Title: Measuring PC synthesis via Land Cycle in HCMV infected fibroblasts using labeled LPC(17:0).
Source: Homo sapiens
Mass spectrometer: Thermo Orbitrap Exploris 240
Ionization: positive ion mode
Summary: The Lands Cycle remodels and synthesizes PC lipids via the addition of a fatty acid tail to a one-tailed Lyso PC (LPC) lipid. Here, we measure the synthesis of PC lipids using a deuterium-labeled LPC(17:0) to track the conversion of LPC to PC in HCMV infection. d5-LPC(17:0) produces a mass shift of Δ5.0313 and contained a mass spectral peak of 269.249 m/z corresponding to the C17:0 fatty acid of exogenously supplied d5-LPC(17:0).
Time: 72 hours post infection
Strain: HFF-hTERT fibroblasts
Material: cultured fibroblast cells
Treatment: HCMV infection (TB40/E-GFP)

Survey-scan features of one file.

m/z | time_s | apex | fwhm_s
829.8012 | 730 | 6.5e5 | 4
542.4259 | 730 | 1.7e5 | 21
274.2740 | 730 | 1.2e5 | 44
973.7443 | 730 | 1.1e5 | 6
464.3733 | 730 | 1.0e5 | 16
835.7600 | 730 | 9.4e4 | 3
829.7255 | 730 | 9.0e5 | 6
913.8956 | 730 | 3.4e5 | 4
922.7343 | 730 | 1.5e5 | 8
405.2100 | 730 | 1.0e5 | 4
996.8951 | 732 | 4.0e5 | 11
536.4002 | 732 | 9.4e4 | 22
980.9364 | 733 | 1.3e5 | 9
662.6077 | 733 | 9.8e4 | 8
912.8009 | 734 | 9.8e5 | 12
917.7574 | 734 | 2.1e5 | 11
794.7592 | 734 | 2.1e5 | 7
1002.9297 | 734 | 1.5e5 | 3
440.3581 | 734 | 9.8e4 | 46
1034.9109 | 734 | 9.7e4 | 10
776.7280 | 734 | 3.5e5 | 9
697.5891 | 734 | 2.5e5 | 9
860.7722 | 735 | 9.3e5 | 6
930.8483 | 735 | 7.0e5 | 8
926.8981 | 735 | 4.4e5 | 6
897.8648 | 735 | 3.8e5 | 6
764.7283 | 735 | 2.8e5 | 7
955.8506 | 735 | 1.1e5 | 6
876.7457 | 735 | 1.0e5 | 3
762.7130 | 735 | 1.0e5 | 4
833.7787 | 735 | 9.1e4 | 8
680.6341 | 735 | 4.6e5 | 5
854.8051 | 735 | 3.6e5 | 6
871.7147 | 735 | 3.5e5 | 7
909.7305 | 735 | 2.1e5 | 8
563.5034 | 735 | 1.6e5 | 6
537.1656 | 735 | 1.2e5 | 28
660.4890 | 735 | 1.2e5 | 67
685.5898 | 736 | 2.3e5 | 6
923.7285 | 736 | 2.1e5 | 6
